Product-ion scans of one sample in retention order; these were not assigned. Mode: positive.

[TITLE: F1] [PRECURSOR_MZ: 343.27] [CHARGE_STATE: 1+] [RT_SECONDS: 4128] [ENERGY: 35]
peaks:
1. 307.26=3.3%
2. 325.24=100.0%
END

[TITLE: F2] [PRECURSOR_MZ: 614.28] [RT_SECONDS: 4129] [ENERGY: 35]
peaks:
1. 353.61=20.4%
2. 357.43=34.7%
3. 410.10=31.0%
4. 454.23=30.0%
5. 519.44=21.0%
6. 525.21=32.6%
7. 526.55=28.6%
8. 531.82=20.9%
9. 554.63=71.5%
10. 568.12=21.6%
11. 569.06=26.0%
12. 595.96=100.0%
13. 596.58=91.6%
14. 597.27=35.6%
END

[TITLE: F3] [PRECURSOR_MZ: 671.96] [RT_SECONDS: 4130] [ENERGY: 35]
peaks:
1. 237.02=15.0%
2. 250.95=15.5%
3. 325.02=24.6%
4. 369.24=32.8%
5. 439.31=15.6%
6. 495.84=14.9%
7. 523.94=25.2%
8. 567.03=21.7%
9. 572.23=34.9%
10. 613.77=31.9%
11. 626.43=20.2%
12. 633.31=16.3%
13. 636.26=26.7%
14. 653.40=100.0%
END

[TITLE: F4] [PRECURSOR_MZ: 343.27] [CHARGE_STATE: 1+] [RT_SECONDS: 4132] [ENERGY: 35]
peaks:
1. 307.24=3.7%
2. 325.24=100.0%
END

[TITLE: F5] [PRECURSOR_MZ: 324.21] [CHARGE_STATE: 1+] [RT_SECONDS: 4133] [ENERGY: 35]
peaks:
1. 212.05=3.3%
2. 268.16=100.0%
END

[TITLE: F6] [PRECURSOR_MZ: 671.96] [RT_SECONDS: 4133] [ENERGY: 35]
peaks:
1. 278.30=20.0%
2. 375.38=12.9%
3. 397.38=14.0%
4. 436.36=13.4%
5. 497.42=13.6%
6. 529.29=14.5%
7. 573.39=23.2%
8. 597.21=30.6%
9. 598.50=13.8%
10. 600.89=21.7%
11. 611.66=14.2%
12. 620.80=21.3%
13. 653.38=100.0%
14. 655.45=15.4%
END

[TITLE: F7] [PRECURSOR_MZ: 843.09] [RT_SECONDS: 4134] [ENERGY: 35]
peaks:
1. 357.83=19.4%
2. 491.54=46.5%
3. 536.30=27.1%
4. 621.13=30.0%
5. 662.47=42.9%
6. 668.27=25.7%
7. 669.41=30.1%
8. 721.59=36.2%
9. 759.98=100.0%
10. 763.57=21.2%
11. 795.84=46.9%
12. 800.87=17.6%
13. 824.25=57.9%
14. 826.18=37.4%
END

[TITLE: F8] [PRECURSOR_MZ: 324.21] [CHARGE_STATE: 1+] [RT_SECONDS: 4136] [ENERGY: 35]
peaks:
1. 212.13=3.1%
2. 268.15=100.0%
END

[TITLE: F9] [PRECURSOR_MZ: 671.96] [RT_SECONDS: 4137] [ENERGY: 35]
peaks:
1. 251.08=35.2%
2. 312.02=57.7%
3. 342.24=36.5%
4. 439.52=36.1%
5. 485.72=73.0%
6. 497.24=49.5%
7. 597.97=34.9%
8. 611.35=100.0%
9. 626.78=62.6%
10. 635.73=56.8%
11. 643.43=42.3%
12. 648.39=39.1%
13. 654.36=96.4%
14. 671.65=34.7%
END

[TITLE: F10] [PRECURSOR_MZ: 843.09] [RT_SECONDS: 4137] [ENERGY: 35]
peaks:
1. 335.34=33.6%
2. 368.40=81.0%
3. 391.34=48.4%
4. 431.47=48.9%
5. 525.16=17.5%
6. 561.54=27.9%
7. 649.93=29.3%
8. 683.46=42.5%
9. 686.10=100.0%
10. 737.07=88.6%
11. 755.27=39.7%
12. 766.54=67.2%
13. 782.56=26.6%
14. 824.39=63.9%
END

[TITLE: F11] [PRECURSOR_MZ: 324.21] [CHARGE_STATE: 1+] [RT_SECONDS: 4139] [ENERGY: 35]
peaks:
1. 212.07=3.6%
2. 268.14=100.0%
END

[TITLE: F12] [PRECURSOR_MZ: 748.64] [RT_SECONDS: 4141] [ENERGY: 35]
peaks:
1. 270.30=22.1%
2. 345.33=25.1%
3. 360.22=26.6%
4. 441.20=25.9%
5. 521.33=29.2%
6. 549.47=38.6%
7. 585.13=25.0%
8. 639.79=28.1%
9. 659.20=26.6%
10. 670.73=34.1%
11. 688.74=100.0%
12. 705.97=53.6%
13. 731.36=26.0%
14. 739.99=77.1%
END

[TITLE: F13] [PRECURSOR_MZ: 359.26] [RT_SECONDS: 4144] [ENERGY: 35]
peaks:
1. 123.08=3.5%
2. 251.07=4.3%
3. 269.00=5.1%
4. 271.18=9.6%
5. 285.11=4.2%
6. 313.31=4.3%
7. 323.16=17.7%
8. 341.24=100.0%
9. 342.14=3.3%
END

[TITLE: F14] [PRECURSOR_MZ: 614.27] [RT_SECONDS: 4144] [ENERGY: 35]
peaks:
1. 329.07=37.9%
2. 416.26=63.1%
3. 428.07=36.7%
4. 468.05=31.3%
5. 523.68=89.8%
6. 524.75=33.6%
7. 537.85=48.2%
8. 542.14=48.8%
9. 555.40=71.4%
10. 566.52=48.3%
11. 568.55=64.2%
12. 595.66=30.0%
13. 596.28=100.0%
14. 605.33=45.6%
END

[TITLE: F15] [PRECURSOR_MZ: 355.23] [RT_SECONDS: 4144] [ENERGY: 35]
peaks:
1. 266.97=3.1%
2. 313.78=27.4%
3. 319.36=4.7%
4. 331.59=5.9%
5. 337.22=100.0%
END

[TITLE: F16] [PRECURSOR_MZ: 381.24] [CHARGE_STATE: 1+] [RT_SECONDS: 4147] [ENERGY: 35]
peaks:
1. 291.06=3.6%
2. 293.25=7.3%
3. 307.33=4.3%
4. 321.23=7.0%
5. 323.31=8.9%
6. 335.17=3.6%
7. 363.26=100.0%
8. 364.38=3.6%
END

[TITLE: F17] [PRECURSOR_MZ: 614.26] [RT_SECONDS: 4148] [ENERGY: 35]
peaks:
1. 193.15=27.8%
2. 309.50=34.3%
3. 407.14=24.0%
4. 481.34=41.5%
5. 494.59=34.5%
6. 520.91=30.3%
7. 525.41=30.3%
8. 527.36=43.7%
9. 539.03=75.5%
10. 554.20=50.0%
11. 573.86=34.9%
12. 590.96=100.0%
13. 596.07=87.8%
14. 597.64=32.0%
END

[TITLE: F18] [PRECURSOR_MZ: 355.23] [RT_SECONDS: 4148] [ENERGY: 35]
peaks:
1. 181.09=3.9%
2. 267.11=5.4%
3. 295.24=3.5%
4. 313.77=32.3%
5. 319.31=5.7%
6. 337.20=100.0%
END

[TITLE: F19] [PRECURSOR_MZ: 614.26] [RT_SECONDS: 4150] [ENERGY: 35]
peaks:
1. 272.95=19.5%
2. 293.27=29.0%
3. 370.39=16.9%
4. 422.36=17.9%
5. 455.02=17.7%
6. 512.16=22.2%
7. 532.64=16.6%
8. 538.79=17.1%
9. 539.41=20.3%
10. 565.64=24.1%
11. 571.15=34.0%
12. 585.21=21.2%
13. 596.07=100.0%
14. 596.90=30.8%
END

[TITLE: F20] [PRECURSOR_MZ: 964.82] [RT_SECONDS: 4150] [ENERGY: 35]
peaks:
1. 316.09=25.7%
2. 564.38=46.5%
3. 643.76=9.0%
4. 676.54=10.0%
5. 692.31=47.2%
6. 821.86=22.6%
7. 936.69=100.0%
END

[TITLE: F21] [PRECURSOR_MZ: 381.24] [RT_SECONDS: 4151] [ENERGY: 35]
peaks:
1. 290.80=5.2%
2. 293.23=3.6%
3. 323.28=5.5%
4. 363.26=100.0%
END

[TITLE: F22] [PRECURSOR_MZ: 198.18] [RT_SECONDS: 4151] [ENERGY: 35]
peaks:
1. 68.84=34.5%
2. 80.88=47.5%
3. 82.91=96.0%
4. 92.92=48.2%
5. 94.88=59.9%
6. 96.88=100.0%
7. 99.98=40.1%
8. 106.89=65.2%
9. 110.99=37.7%
10. 114.07=24.6%
11. 120.98=57.8%
12. 125.02=23.6%
13. 180.13=38.3%
14. 181.17=23.5%
END

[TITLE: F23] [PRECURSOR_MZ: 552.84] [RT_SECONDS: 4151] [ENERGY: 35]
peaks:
1. 281.12=24.8%
2. 383.27=22.1%
3. 423.31=25.0%
4. 460.62=21.5%
5. 462.66=41.3%
6. 465.31=24.0%
7. 479.36=25.9%
8. 491.44=23.1%
9. 492.86=34.1%
10. 506.39=25.8%
11. 507.22=36.5%
12. 517.32=43.9%
13. 534.21=55.6%
14. 535.21=100.0%
END

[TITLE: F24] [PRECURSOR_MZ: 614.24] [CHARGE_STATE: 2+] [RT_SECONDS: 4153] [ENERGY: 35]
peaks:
1. 271.03=57.2%
2. 416.73=51.5%
3. 439.33=55.2%
4. 467.28=68.0%
5. 495.33=91.0%
6. 513.57=64.4%
7. 542.63=76.3%
8. 553.45=69.3%
9. 568.21=81.3%
10. 578.13=100.0%
11. 579.49=51.9%
12. 596.50=90.9%
13. 604.75=57.3%
14. 773.09=53.6%
END

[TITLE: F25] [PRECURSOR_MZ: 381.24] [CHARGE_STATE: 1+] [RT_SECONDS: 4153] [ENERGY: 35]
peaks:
1. 209.04=4.4%
2. 223.14=3.1%
3. 267.11=3.0%
4. 291.07=6.9%
5. 293.18=4.4%
6. 321.17=4.9%
7. 323.21=5.3%
8. 363.34=100.0%
9. 364.32=4.0%
END

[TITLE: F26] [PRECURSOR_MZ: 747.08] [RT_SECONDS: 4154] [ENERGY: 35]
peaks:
1. 328.87=53.8%
2. 363.33=37.6%
3. 468.18=69.0%
4. 541.82=50.0%
5. 554.91=100.0%
6. 573.50=36.2%
7. 649.51=73.3%
8. 651.12=83.9%
9. 659.65=38.3%
10. 664.92=64.0%
11. 683.37=93.1%
12. 708.76=52.3%
13. 710.46=74.3%
14. 737.55=34.0%
END

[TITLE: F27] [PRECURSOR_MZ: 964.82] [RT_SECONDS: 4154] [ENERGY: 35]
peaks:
1. 311.11=20.8%
2. 347.40=49.4%
3. 509.66=87.2%
4. 703.37=35.9%
5. 798.31=69.6%
6. 822.32=100.0%
7. 833.50=26.6%
8. 845.87=77.2%
9. 905.11=82.5%
END

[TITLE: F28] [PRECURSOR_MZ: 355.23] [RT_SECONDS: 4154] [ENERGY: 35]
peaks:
1. 241.20=3.4%
2. 267.07=3.6%
3. 309.21=3.5%
4. 313.68=38.8%
5. 319.18=3.5%
6. 331.54=6.0%
7. 337.21=100.0%
END

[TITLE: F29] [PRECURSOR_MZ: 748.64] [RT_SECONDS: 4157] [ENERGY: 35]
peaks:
1. 300.34=41.8%
2. 382.04=70.2%
3. 404.51=37.7%
4. 485.00=66.1%
5. 494.53=63.6%
6. 500.19=43.0%
7. 557.11=32.6%
8. 598.23=50.7%
9. 602.33=67.8%
10. 643.62=55.9%
11. 670.47=41.7%
12. 678.54=98.1%
13. 730.07=100.0%
14. 730.76=49.6%
END

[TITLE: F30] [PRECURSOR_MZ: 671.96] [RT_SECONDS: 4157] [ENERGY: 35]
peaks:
1. 266.16=31.2%
2. 281.28=37.7%
3. 328.99=27.8%
4. 336.99=30.6%
5. 361.14=30.5%
6. 425.73=27.7%
7. 453.30=37.3%
8. 483.44=53.0%
9. 491.15=38.7%
10. 549.26=29.2%
11. 611.63=42.9%
12. 627.34=35.4%
13. 653.20=100.0%
14. 654.65=34.5%
END

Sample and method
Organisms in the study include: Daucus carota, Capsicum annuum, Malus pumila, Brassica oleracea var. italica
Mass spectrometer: LTQ-FT (Thermo Fisher Scientific)
Run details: isolate: KDRI2022_SE62_KP007; organism: Vitis sp.; tissue: flesh of fruit
Data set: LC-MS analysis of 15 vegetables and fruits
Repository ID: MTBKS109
